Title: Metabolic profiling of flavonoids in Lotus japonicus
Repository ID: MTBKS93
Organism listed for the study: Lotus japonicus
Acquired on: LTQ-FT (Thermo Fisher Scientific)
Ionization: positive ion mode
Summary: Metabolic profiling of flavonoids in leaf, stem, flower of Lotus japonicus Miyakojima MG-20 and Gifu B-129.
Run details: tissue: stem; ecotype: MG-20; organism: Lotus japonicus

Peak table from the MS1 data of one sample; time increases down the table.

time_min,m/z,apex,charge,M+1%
19.08,283.0977,1.4e4,-,-
19.10,278.1425,2.7e4,-,-
19.10,409.1405,1.5e4,-,-
19.11,779.2214,1.4e4,-,-
19.11,420.6223,2.0e4,-,-
19.12,379.0388,3.1e4,-,-
19.12,520.2219,1.9e4,-,-
19.13,536.2447,4.6e4,1,24
19.13,298.0685,4.3e4,-,-
19.13,546.1773,3.2e4,-,-
19.13,611.2872,1.6e4,-,-
19.14,421.6203,4.2e4,-,-
19.15,667.7447,5.0e4,2,81
19.15,550.1750,3.4e4,1,53
19.15,561.8316,2.2e4,2,66
19.15,557.1740,1.6e4,-,-
19.15,1101.6537,1.6e4,-,-
19.15,270.6002,1.3e4,-,-
19.16,530.2029,2.7e4,-,-
19.16,266.2322,1.7e4,-,-
19.18,378.0348,4.2e4,-,-
19.18,542.2035,3.4e4,-,-
19.18,408.6390,3.3e4,-,-
19.18,546.6796,1.7e4,-,-
19.18,603.1706,1.6e4,-,-
19.18,304.6405,1.5e4,-,-
19.19,519.2183,4.1e4,-,-
19.19,298.0684,3.2e4,-,-
19.19,530.7046,2.0e4,-,-
19.22,249.2058,2.7e4,-,-
19.23,368.0323,2.7e4,-,-
19.25,378.0349,5.1e4,-,-
19.27,572.1296,1.6e4,-,-
19.28,550.6778,5.3e4,-,-
19.32,266.2323,2.5e4,1,21
19.35,816.9842,3.5e4,-,-
19.36,355.1494,3.3e4,-,-
19.41,378.0349,4.5e4,-,-
19.41,266.2324,3.4e4,-,-
19.41,1101.6544,2.0e4,-,-
19.41,550.8481,1.9e4,-,-
19.41,607.2645,1.7e4,-,-
19.43,1159.7477,7.5e4,1,73
19.43,559.3615,2.6e4,2,70
19.43,282.0948,1.7e4,-,-
19.44,1140.6098,3.5e4,-,-
19.46,818.9814,1.9e4,-,-
19.48,1139.6154,6.6e4,-,-
19.49,249.2059,3.1e4,-,-
19.49,1141.6565,2.1e4,-,-
19.51,1139.6501,7.9e4,-,-
19.51,814.9870,3.0e4,-,-
19.51,559.3619,1.5e4,-,-
19.51,816.9586,1.5e4,-,-
19.52,378.0348,4.6e4,-,-
19.53,540.6157,2.1e4,-,-
19.57,376.0379,5.1e4,-,-
19.58,249.2058,3.0e4,-,-
19.60,266.2323,2.9e4,-,-
19.67,421.6201,7.3e4,-,-
19.67,810.3941,4.5e4,-,-
19.69,551.8534,1.4e4,-,-
19.71,298.0683,6.7e4,-,-
19.71,249.2059,2.6e4,-,-
19.71,269.0953,2.5e4,-,-
19.72,603.1710,1.9e4,-,-
19.72,562.3335,1.6e4,-,-
19.74,304.6406,1.5e4,-,-
19.74,275.0870,1.4e4,-,-
19.75,283.0978,3.6e4,-,-
19.75,562.8433,1.6e4,-,-
19.77,298.0684,8.2e4,-,-
19.77,667.7444,4.1e4,2,68
19.77,259.6093,2.8e4,-,-
19.78,541.1909,5.3e4,-,-
19.78,538.6842,3.0e4,-,-
19.78,269.3469,2.0e4,-,-
19.78,675.7306,1.5e4,-,-
19.80,550.6767,7.4e4,-,-
19.80,422.1655,6.9e4,-,-
19.80,269.0960,4.5e4,-,-
19.80,422.6200,3.6e4,-,-
19.80,270.6003,3.5e4,-,-
19.80,581.1400,1.9e4,-,-
19.80,811.9191,1.7e4,-,-
19.80,279.1435,1.7e4,-,-
19.81,400.6503,3.2e4,-,-
19.81,261.1158,2.5e4,-,-
19.81,531.2066,2.4e4,-,-
19.81,417.1268,2.2e4,-,-
19.83,420.6222,8.4e4,2,43
19.83,378.0349,5.0e4,-,-
19.83,551.6748,4.5e4,-,-
19.84,376.0379,5.8e4,-,-
19.84,422.1223,2.3e4,-,-
19.84,423.1213,1.7e4,-,-
19.84,536.2352,1.7e4,-,-
19.84,547.1780,1.4e4,-,-
19.86,423.1687,1.3e4,-,-
19.87,593.1408,2.1e4,-,-
19.88,552.6742,3.1e4,-,-
19.88,557.1740,2.5e4,-,-
19.88,619.1052,2.3e4,-,-
19.88,531.1966,2.0e4,-,-
19.88,797.2964,1.3e4,-,-
19.89,416.6252,7.3e4,-,-
19.89,421.6207,4.8e4,-,-
19.89,409.1406,2.5e4,-,-
19.89,617.1083,2.0e4,-,-
19.89,266.2322,1.5e4,-,-
19.91,552.1723,5.1e4,-,-
19.91,270.6008,2.8e4,-,-
19.92,378.0348,5.3e4,-,-
19.92,539.6963,2.7e4,-,-
19.92,380.0320,1.9e4,-,-
19.92,547.1799,1.6e4,-,-
19.94,572.1297,1.6e4,-,-
19.95,269.3479,1.4e4,-,-
19.97,266.2322,1.8e4,-,-
19.99,563.1803,2.0e4,-,-
20.01,249.2058,2.5e4,-,-
20.04,266.2322,2.3e4,-,-
20.04,355.1496,1.5e4,-,-
20.09,810.3962,5.3e4,-,-
20.09,249.2058,3.1e4,-,-
20.11,378.0349,6.0e4,-,-
20.11,271.1878,1.3e4,-,-
20.12,355.1482,6.9e4,-,-
20.12,478.9872,1.9e4,-,-
20.14,376.0379,4.9e4,-,-
20.14,609.2684,1.6e4,-,-
20.15,818.9814,2.1e4,-,-
20.15,1101.6547,1.7e4,-,-
20.18,249.2058,2.9e4,-,-
20.18,266.2324,2.9e4,-,-
20.18,1118.6797,1.4e4,-,-
20.19,278.1443,5.4e4,-,-
20.19,261.1167,4.7e4,-,-
20.23,298.0666,3.9e4,-,-
20.23,249.2058,2.8e4,-,-
20.23,271.1878,1.6e4,-,-
20.25,550.8482,1.5e4,-,-
20.27,380.0332,3.5e4,1,11
20.28,559.3617,1.4e4,2,76
20.28,812.9903,1.4e4,-,-
20.29,1140.6057,3.3e4,-,-
20.30,378.0349,5.0e4,-,-
20.30,816.9842,3.7e4,1,41
20.31,376.0379,5.5e4,-,-
20.33,249.2058,2.8e4,-,-
20.33,266.2323,2.5e4,-,-
20.34,446.1650,2.0e4,-,-
20.34,271.1878,1.8e4,-,-
20.35,610.2707,6.1e4,-,-
20.36,376.0377,4.5e4,-,-
20.36,260.1126,3.0e4,-,-
20.37,1140.6541,4.7e4,-,-
20.39,266.2324,3.1e4,-,-
20.39,550.8477,1.7e4,-,-
20.39,562.8431,1.5e4,-,-
20.40,810.3938,4.8e4,-,-
20.41,1141.6568,1.8e4,1,36
20.42,249.2058,3.0e4,-,-
20.43,278.1416,3.8e4,-,-
20.44,260.1125,2.5e4,1,20
20.48,540.6147,3.8e4,-,-
20.48,376.0378,4.8e4,-,-
20.51,377.0409,4.0e4,-,-
20.51,378.0349,4.7e4,-,-
20.56,260.1126,3.1e4,-,-
20.56,266.2324,2.8e4,-,-
20.59,1125.6131,7.9e4,-,-
20.59,550.8479,1.4e4,-,-
20.60,380.0341,6.3e4,-,-
20.60,379.0410,4.2e4,-,-
20.61,376.0378,4.8e4,-,-
20.62,277.1392,3.1e4,-,-
20.71,610.2655,4.1e4,-,-
20.72,376.0378,4.7e4,-,-
20.72,266.2324,2.9e4,-,-
20.75,277.1392,2.9e4,-,-
20.77,450.1603,2.0e4,-,-
20.81,260.1126,2.5e4,-,-
20.81,562.3334,1.7e4,-,-
20.84,610.2742,4.1e4,-,-
20.86,249.2059,3.1e4,-,-
20.86,266.2324,2.6e4,-,-
20.86,1101.6545,1.8e4,-,-
20.88,379.0355,3.6e4,-,-
20.89,277.1391,2.0e4,-,-
20.90,1126.6347,2.3e4,-,-
20.92,266.2324,2.8e4,-,-
20.92,260.1126,2.0e4,-,-
20.95,376.0378,5.6e4,-,-
20.98,249.2058,2.9e4,-,-
21.02,266.2324,3.1e4,-,-
21.02,260.1126,2.1e4,-,-
21.06,378.0349,4.8e4,-,-
21.06,277.1391,2.5e4,-,-
21.17,1140.6106,1.5e4,-,-
